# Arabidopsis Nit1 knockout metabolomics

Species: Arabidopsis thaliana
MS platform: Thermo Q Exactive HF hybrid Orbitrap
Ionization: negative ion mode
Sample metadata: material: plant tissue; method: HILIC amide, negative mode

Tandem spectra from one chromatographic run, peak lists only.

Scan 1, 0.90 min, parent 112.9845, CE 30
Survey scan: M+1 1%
big peaks [> 50 %]: 68.9943 69.5218 82.4440. mid-size peaks [10–50 %]: 52.5929 64.3643.

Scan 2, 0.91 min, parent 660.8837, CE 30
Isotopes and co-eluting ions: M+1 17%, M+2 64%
big peaks [> 50 %]: 213.1960. mid-size peaks [10–50 %]: 136.0099 157.1090 258.7923 350.6646 398.7817.

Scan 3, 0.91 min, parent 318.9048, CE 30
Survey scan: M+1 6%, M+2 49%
big peaks [> 50 %]: 118.9919 168.9889. mid-size peaks [10–50 %]: 50.9791 131.1050 148.1389 274.2936.

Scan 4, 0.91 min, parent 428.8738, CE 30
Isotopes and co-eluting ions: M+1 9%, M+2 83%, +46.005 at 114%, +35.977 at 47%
big peaks [> 50 %]: 109.1067 146.0050 190.1766 304.2529 337.2728.

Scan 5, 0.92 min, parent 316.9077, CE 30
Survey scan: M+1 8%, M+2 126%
big peaks [> 50 %]: 160.9355 180.2098 201.1656 258.2665.

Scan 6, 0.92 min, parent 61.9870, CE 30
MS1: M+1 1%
big peaks [> 50 %]: 61.9870.

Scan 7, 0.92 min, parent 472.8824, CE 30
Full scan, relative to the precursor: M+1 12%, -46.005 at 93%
big peaks [> 50 %]: 213.5752. mid-size peaks [10–50 %]: 52.5864 52.5888 80.9735.

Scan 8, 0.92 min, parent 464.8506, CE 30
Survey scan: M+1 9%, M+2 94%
big peaks [> 50 %]: 99.8655 114.1795 172.3607 200.1077.

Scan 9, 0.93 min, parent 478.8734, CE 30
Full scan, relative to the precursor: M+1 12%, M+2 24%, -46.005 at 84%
big peaks [> 50 %]: 213.5139. mid-size peaks [10–50 %]: 71.4867 81.2068 99.9111 117.2256 183.6907 344.2958 393.6090. small peaks [≤ 10 %]: 59.2938.

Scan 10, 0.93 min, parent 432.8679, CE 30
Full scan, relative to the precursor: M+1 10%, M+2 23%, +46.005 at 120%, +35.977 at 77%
big peaks [> 50 %]: 91.0209 219.7704. mid-size peaks [10–50 %]: 272.9158 316.3805 416.9811.

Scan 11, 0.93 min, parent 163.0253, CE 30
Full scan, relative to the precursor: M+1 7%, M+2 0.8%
big peaks [> 50 %]: 65.0132.

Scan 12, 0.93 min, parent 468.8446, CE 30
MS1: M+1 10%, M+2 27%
big peaks [> 50 %]: 51.1680 57.2426 87.3738 88.6585 105.7656 136.3255 168.5664 403.1059.

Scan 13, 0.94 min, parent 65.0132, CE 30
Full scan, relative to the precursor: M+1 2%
big peaks [> 50 %]: 65.0132. small peaks [≤ 10 %]: 64.0054.

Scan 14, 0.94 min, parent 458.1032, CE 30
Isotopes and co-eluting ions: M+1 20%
big peaks [> 50 %]: 95.9511 96.9589. mid-size peaks [10–50 %]: 79.9561 137.9492 298.0269 396.0661 427.0851. small peaks [≤ 10 %]: 268.0163 458.1031.

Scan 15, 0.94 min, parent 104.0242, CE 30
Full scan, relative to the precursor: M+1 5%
big peaks [> 50 %]: 99.9247 104.0243. mid-size peaks [10–50 %]: 71.7492 76.3334 87.4543 94.1255 94.2503.

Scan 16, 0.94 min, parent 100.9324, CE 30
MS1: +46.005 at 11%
big peaks [> 50 %]: 100.9324. small peaks [≤ 10 %]: 58.9888.

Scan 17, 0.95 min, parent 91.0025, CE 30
big peaks [> 50 %]: 50.0023. mid-size peaks [10–50 %]: 64.0180.

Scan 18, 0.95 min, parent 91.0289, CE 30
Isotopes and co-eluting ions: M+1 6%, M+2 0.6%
big peaks [> 50 %]: 91.0290. mid-size peaks [10–50 %]: 50.0023 64.0180.

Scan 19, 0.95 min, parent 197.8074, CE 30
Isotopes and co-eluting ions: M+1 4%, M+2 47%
big peaks [> 50 %]: 162.8383 197.8075. mid-size peaks [10–50 %]: 160.8413.

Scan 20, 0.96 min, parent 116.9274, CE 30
big peaks [> 50 %]: 116.9274. mid-size peaks [10–50 %]: 99.9246. small peaks [≤ 10 %]: 73.0279.

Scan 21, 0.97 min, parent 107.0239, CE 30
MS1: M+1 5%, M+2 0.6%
big peaks [> 50 %]: 65.0132 107.0240. small peaks [≤ 10 %]: 64.0054.

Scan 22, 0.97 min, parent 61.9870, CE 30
big peaks [> 50 %]: 61.9870.

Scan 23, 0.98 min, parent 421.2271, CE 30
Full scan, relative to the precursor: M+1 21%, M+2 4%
big peaks [> 50 %]: 80.9639. mid-size peaks [10–50 %]: 421.2271.

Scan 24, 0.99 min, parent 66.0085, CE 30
big peaks [> 50 %]: 66.0084.

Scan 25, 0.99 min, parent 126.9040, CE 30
big peaks [> 50 %]: 126.9040. small peaks [≤ 10 %]: 126.9267.

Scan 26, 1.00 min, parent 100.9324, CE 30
big peaks [> 50 %]: 100.9324. small peaks [≤ 10 %]: 70.8841.

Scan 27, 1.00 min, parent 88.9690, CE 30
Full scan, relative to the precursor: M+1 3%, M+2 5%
big peaks [> 50 %]: 88.9691. mid-size peaks [10–50 %]: 60.9740.

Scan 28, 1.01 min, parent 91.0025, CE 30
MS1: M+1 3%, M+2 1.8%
big peaks [> 50 %]: 50.0023. mid-size peaks [10–50 %]: 54.6847 68.1282 71.2566 82.7100.

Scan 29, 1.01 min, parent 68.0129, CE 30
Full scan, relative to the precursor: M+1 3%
big peaks [> 50 %]: 68.0129. mid-size peaks [10–50 %]: 50.0023. small peaks [≤ 10 %]: 65.9972.

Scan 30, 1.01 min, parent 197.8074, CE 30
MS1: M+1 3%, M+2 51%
big peaks [> 50 %]: 162.8383 197.8075. mid-size peaks [10–50 %]: 160.8413.

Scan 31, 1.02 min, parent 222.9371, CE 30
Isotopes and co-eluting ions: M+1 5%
big peaks [> 50 %]: 126.9040.

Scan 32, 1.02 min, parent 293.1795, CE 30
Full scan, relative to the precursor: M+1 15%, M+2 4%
big peaks [> 50 %]: 293.1794. mid-size peaks [10–50 %]: 96.9589.

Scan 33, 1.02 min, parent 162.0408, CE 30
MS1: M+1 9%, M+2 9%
big peaks [> 50 %]: 114.0372 162.0423. mid-size peaks [10–50 %]: 57.9743 115.9196 134.0601. small peaks [≤ 10 %]: 50.9693 61.9869 134.0055 135.0556.

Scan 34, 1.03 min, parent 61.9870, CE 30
big peaks [> 50 %]: 61.9870.

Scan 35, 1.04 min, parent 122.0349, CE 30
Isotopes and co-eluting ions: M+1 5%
big peaks [> 50 %]: 61.9871 95.0238 122.0318. mid-size peaks [10–50 %]: 54.9996 57.9743 94.0280 101.9313 109.8843.

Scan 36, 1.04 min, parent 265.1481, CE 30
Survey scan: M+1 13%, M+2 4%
big peaks [> 50 %]: 265.1481. mid-size peaks [10–50 %]: 96.9589. small peaks [≤ 10 %]: 206.8544.

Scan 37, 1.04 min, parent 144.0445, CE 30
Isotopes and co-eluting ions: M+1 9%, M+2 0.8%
big peaks [> 50 %]: 144.0445. small peaks [≤ 10 %]: 116.0497.

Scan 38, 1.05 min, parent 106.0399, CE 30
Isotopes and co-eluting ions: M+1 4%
big peaks [> 50 %]: 65.0132 106.0399.

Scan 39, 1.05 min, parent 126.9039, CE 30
big peaks [> 50 %]: 126.9040. small peaks [≤ 10 %]: 75.0771.

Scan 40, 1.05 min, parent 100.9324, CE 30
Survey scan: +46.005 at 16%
big peaks [> 50 %]: 100.9324. small peaks [≤ 10 %]: 69.3491 73.5831 91.0861.

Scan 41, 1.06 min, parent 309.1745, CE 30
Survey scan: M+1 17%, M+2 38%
big peaks [> 50 %]: 309.1744. mid-size peaks [10–50 %]: 96.9590. small peaks [≤ 10 %]: 152.9772 231.8110.

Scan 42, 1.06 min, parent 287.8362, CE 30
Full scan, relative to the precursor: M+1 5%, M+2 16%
big peaks [> 50 %]: 229.8607. small peaks [≤ 10 %]: 57.9743 165.9159.

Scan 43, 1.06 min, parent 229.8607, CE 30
big peaks [> 50 %]: 57.9744 229.8608. mid-size peaks [10–50 %]: 165.9160.

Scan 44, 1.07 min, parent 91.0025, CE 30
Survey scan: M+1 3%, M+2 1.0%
big peaks [> 50 %]: 57.7322 61.3874 62.8947 63.3873.

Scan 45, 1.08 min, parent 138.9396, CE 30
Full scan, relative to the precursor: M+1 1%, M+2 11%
big peaks [> 50 %]: 57.9744. small peaks [≤ 10 %]: 65.6936 71.4127 89.8117 90.3781 96.4554.

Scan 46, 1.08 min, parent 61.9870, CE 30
big peaks [> 50 %]: 61.9870.

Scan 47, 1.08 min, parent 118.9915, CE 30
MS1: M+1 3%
big peaks [> 50 %]: 72.8786 118.9922. mid-size peaks [10–50 %]: 82.0208.

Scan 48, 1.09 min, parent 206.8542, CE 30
big peaks [> 50 %]: 57.9744 206.8543.

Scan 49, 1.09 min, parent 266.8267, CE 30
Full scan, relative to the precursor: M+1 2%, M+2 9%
big peaks [> 50 %]: 208.8511. mid-size peaks [10–50 %]: 57.9744 206.8546. small peaks [≤ 10 %]: 215.2065.

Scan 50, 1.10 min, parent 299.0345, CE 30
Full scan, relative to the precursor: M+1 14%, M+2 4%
big peaks [> 50 %]: 96.9589 299.0346. mid-size peaks [10–50 %]: 79.9561.

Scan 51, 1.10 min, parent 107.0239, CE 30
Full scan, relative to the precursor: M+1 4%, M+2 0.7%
big peaks [> 50 %]: 107.0244. mid-size peaks [10–50 %]: 50.3471 94.4374.

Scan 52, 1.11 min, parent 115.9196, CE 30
big peaks [> 50 %]: 115.9193. mid-size peaks [10–50 %]: 52.9105 57.9743 89.0130 99.9243.

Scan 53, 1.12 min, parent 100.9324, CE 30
big peaks [> 50 %]: 100.9324. small peaks [≤ 10 %]: 59.0126 63.0081 73.0281.

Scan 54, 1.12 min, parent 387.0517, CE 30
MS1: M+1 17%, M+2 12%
big peaks [> 50 %]: 96.9589.

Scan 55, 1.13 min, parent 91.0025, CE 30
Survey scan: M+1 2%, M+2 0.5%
big peaks [> 50 %]: 58.0782 65.7960.

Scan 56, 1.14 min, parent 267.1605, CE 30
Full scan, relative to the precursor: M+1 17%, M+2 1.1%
big peaks [> 50 %]: 223.1702. small peaks [≤ 10 %]: 267.1605.

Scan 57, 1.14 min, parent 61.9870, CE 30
big peaks [> 50 %]: 61.9870.

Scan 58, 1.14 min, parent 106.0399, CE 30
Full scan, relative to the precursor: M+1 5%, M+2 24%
big peaks [> 50 %]: 106.0399. mid-size peaks [10–50 %]: 65.0132. small peaks [≤ 10 %]: 79.0290 86.9990.

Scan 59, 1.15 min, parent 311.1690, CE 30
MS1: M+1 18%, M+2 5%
big peaks [> 50 %]: 311.1689. small peaks [≤ 10 %]: 183.0113.

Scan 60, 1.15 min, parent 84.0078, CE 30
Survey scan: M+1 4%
big peaks [> 50 %]: 84.0078.

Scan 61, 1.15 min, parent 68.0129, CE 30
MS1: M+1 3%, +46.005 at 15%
big peaks [> 50 %]: 50.0023 68.0129. small peaks [≤ 10 %]: 65.9973.

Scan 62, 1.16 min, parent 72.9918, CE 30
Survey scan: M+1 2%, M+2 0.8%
big peaks [> 50 %]: 72.9918. small peaks [≤ 10 %]: 67.0738.

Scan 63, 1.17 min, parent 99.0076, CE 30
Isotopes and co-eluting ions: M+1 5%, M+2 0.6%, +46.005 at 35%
big peaks [> 50 %]: 71.0127 99.0077.

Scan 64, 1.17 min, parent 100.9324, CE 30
big peaks [> 50 %]: 100.9324. small peaks [≤ 10 %]: 83.9242.

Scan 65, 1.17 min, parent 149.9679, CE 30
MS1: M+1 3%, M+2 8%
big peaks [> 50 %]: 96.9411. mid-size peaks [10–50 %]: 149.9680. small peaks [≤ 10 %]: 95.9333.

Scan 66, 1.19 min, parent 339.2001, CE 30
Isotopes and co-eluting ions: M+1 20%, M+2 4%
big peaks [> 50 %]: 339.1999. small peaks [≤ 10 %]: 183.0115.

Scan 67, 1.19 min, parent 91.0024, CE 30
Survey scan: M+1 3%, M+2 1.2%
big peaks [> 50 %]: 60.8459.

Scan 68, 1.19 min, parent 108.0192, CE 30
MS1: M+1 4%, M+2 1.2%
big peaks [> 50 %]: 65.9972. mid-size peaks [10–50 %]: 108.0193.

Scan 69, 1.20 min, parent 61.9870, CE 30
big peaks [> 50 %]: 61.9870.

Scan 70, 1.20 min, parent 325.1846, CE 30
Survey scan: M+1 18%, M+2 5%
big peaks [> 50 %]: 325.1844. small peaks [≤ 10 %]: 183.0115.

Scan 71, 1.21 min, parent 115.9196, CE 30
big peaks [> 50 %]: 115.9197. mid-size peaks [10–50 %]: 58.4072 72.9774 113.4466.

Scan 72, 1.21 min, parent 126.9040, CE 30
big peaks [> 50 %]: 126.9038. small peaks [≤ 10 %]: 126.8745 126.9266.

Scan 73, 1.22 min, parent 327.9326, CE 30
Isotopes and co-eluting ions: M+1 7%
big peaks [> 50 %]: 126.9040.

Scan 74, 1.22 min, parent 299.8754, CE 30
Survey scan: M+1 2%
big peaks [> 50 %]: 126.9039. small peaks [≤ 10 %]: 254.8174.

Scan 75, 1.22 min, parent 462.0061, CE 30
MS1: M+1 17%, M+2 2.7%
big peaks [> 50 %]: 126.9039.

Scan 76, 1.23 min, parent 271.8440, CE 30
big peaks [> 50 %]: 126.9039. mid-size peaks [10–50 %]: 254.8174 271.8441.

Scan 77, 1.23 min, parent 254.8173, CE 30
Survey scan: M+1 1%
big peaks [> 50 %]: 126.9039. mid-size peaks [10–50 %]: 175.0240 254.8175. small peaks [≤ 10 %]: 115.0026.

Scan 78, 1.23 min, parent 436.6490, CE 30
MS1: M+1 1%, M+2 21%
big peaks [> 50 %]: 126.9040 436.6494.

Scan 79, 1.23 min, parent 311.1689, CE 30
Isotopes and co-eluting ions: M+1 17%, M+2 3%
big peaks [> 50 %]: 311.1688. small peaks [≤ 10 %]: 183.0115.

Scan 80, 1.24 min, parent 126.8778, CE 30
big peaks [> 50 %]: 126.9039. small peaks [≤ 10 %]: 126.8812 126.9333.

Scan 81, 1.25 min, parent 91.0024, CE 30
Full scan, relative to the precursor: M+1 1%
big peaks [> 50 %]: 52.5378 59.9345.

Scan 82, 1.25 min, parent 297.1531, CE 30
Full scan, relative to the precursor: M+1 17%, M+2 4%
big peaks [> 50 %]: 297.1530. small peaks [≤ 10 %]: 183.0114.

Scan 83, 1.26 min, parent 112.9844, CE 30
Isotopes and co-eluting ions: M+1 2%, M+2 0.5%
big peaks [> 50 %]: 68.9944. small peaks [≤ 10 %]: 112.9844.

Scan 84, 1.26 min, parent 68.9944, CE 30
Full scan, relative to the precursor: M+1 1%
big peaks [> 50 %]: 68.9944.

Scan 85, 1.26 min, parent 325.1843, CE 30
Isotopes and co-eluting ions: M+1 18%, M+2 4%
big peaks [> 50 %]: 325.1845. small peaks [≤ 10 %]: 183.0109 184.0196.

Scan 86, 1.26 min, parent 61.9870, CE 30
big peaks [> 50 %]: 61.9870.

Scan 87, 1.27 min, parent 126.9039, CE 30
big peaks [> 50 %]: 126.9040. small peaks [≤ 10 %]: 83.0491.

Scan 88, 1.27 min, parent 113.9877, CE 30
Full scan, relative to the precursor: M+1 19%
big peaks [> 50 %]: 68.9944 69.9978. small peaks [≤ 10 %]: 113.9880.

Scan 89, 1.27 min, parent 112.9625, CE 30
big peaks [> 50 %]: 68.9945.

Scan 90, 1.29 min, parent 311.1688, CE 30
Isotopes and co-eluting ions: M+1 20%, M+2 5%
big peaks [> 50 %]: 311.1691. small peaks [≤ 10 %]: 183.0124 184.0188 253.2992.

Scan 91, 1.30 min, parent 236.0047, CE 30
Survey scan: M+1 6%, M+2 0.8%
big peaks [> 50 %]: 61.9870.

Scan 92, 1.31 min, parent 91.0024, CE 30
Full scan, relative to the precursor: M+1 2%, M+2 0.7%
big peaks [> 50 %]: 54.1186 59.8124 72.8010.

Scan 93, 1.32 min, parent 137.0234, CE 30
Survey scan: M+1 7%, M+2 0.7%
big peaks [> 50 %]: 93.0334. mid-size peaks [10–50 %]: 137.0234.

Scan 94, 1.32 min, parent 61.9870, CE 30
big peaks [> 50 %]: 61.9870.

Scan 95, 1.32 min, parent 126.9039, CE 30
big peaks [> 50 %]: 126.9040. mid-size peaks [10–50 %]: 79.9561. small peaks [≤ 10 %]: 80.9640 83.0490.

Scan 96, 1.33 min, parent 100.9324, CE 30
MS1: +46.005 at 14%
big peaks [> 50 %]: 100.9324. small peaks [≤ 10 %]: 57.0335 59.0127 73.0284.

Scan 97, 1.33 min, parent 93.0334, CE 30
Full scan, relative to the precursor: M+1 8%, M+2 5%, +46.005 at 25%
big peaks [> 50 %]: 93.0334. small peaks [≤ 10 %]: 65.0383 65.9688.

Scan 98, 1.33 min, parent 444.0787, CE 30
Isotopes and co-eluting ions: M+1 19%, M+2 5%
big peaks [> 50 %]: 61.9870.

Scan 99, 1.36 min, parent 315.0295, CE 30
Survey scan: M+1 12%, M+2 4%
big peaks [> 50 %]: 96.9589 315.0296. mid-size peaks [10–50 %]: 79.9561. small peaks [≤ 10 %]: 95.9511.

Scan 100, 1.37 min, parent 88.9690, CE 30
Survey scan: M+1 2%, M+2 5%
big peaks [> 50 %]: 88.9690. mid-size peaks [10–50 %]: 60.9740.

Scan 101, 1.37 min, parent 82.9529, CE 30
big peaks [> 50 %]: 82.9529. small peaks [≤ 10 %]: 66.9579.

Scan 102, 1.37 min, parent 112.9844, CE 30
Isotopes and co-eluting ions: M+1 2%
big peaks [> 50 %]: 68.9944. small peaks [≤ 10 %]: 112.9843.

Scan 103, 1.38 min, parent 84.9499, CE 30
big peaks [> 50 %]: 84.9499. small peaks [≤ 10 %]: 68.9550.

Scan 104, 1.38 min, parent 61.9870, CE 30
big peaks [> 50 %]: 61.9870.

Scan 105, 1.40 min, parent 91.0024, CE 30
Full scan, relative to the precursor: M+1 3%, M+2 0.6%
big peaks [> 50 %]: 81.5520.

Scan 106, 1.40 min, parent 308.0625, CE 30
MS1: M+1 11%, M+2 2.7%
big peaks [> 50 %]: 61.9870.

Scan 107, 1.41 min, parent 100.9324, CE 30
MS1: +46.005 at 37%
big peaks [> 50 %]: 100.9324. small peaks [≤ 10 %]: 59.0125 72.9918 73.0282.

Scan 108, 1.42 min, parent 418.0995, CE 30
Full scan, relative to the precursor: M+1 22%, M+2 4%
big peaks [> 50 %]: 61.9870.

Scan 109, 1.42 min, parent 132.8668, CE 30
big peaks [> 50 %]: 132.8668. small peaks [≤ 10 %]: 71.0125.

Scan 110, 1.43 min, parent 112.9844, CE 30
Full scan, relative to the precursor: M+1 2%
big peaks [> 50 %]: 68.9945.

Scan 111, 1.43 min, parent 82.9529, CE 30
big peaks [> 50 %]: 82.9529. small peaks [≤ 10 %]: 66.9579.

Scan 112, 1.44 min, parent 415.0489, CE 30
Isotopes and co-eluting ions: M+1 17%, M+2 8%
big peaks [> 50 %]: 61.9870 206.0310. mid-size peaks [10–50 %]: 208.0464 352.0531. small peaks [≤ 10 %]: 72.9741 142.0321 175.0240 234.0262.

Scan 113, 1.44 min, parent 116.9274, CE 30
big peaks [> 50 %]: 116.9274. mid-size peaks [10–50 %]: 73.0282 99.9246. small peaks [≤ 10 %]: 59.0128.

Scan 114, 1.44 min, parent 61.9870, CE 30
big peaks [> 50 %]: 61.9870.

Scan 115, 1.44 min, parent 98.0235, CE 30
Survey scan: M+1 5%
big peaks [> 50 %]: 98.0236. small peaks [≤ 10 %]: 57.8227 64.3875.

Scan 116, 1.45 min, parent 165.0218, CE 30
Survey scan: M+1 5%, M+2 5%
big peaks [> 50 %]: 78.9846. mid-size peaks [10–50 %]: 63.9611 121.0284. small peaks [≤ 10 %]: 165.0195.

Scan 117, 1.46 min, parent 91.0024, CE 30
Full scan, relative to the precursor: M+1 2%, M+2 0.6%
big peaks [> 50 %]: 50.7076 52.4813 60.4782 60.7783 62.0793 70.7614.

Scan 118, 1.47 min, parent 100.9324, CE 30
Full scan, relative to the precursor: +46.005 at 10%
big peaks [> 50 %]: 100.9324. small peaks [≤ 10 %]: 59.0124 72.0047 73.0281 87.9804.
